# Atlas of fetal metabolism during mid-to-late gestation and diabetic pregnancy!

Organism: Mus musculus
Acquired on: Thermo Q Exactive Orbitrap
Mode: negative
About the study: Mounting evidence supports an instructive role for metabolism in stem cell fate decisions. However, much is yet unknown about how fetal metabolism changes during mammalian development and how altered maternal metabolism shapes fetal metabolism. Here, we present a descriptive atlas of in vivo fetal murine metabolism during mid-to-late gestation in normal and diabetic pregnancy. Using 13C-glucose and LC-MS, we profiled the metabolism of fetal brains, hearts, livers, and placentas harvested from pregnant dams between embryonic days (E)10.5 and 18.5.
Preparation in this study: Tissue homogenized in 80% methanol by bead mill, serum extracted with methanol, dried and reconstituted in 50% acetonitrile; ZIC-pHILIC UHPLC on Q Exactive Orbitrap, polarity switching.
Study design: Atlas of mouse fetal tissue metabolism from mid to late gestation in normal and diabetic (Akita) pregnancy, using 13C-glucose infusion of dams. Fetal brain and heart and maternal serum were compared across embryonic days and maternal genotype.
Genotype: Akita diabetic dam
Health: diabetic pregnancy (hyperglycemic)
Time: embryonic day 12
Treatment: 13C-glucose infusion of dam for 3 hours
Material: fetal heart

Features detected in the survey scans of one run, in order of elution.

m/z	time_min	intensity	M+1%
184.133	1.79	4.4e5	-
155.070	1.79	4.4e5	-
331.081	1.79	4.1e5	-
580.323	1.79	3.3e5	-
452.277	1.79	3.1e5	-
263.128	1.79	2.7e5	-
225.112	1.79	2.5e5	-
201.148	1.79	2.3e5	-
431.134	1.84	1.8e6	29
556.324	1.84	1.4e6	30
170.117	1.84	1.1e6	-
232.068	1.84	9.2e5	-
465.143	1.84	7.5e5	-
202.053	1.84	7.0e5	-
307.211	1.84	5.5e5	-
213.112	1.84	5.1e5	-
249.076	1.84	2.9e5	-
299.270	1.84	2.7e5	-
480.308	1.84	2.5e5	-
348.230	1.84	2.5e5	-
129.091	1.89	1.7e7	7
239.176	1.89	6.8e6	13
227.176	1.89	2.4e6	-
171.101	1.89	2.0e6	-
195.029	1.89	1.9e6	-
415.139	1.89	1.2e6	28
253.071	1.89	8.8e5	-
177.054	1.89	5.3e5	-
341.279	1.89	5.1e5	-
285.125	1.89	3.8e5	-
344.243	1.89	2.7e5	-
228.160	1.89	2.6e5	-
445.113	1.89	2.3e5	-
207.011	1.93	2.0e6	-
188.037	1.93	1.6e6	-
127.075	1.93	1.2e6	-
300.181	1.93	9.0e5	-
165.018	1.93	7.6e5	-
213.160	1.93	7.2e5	-
145.086	1.93	5.7e5	-
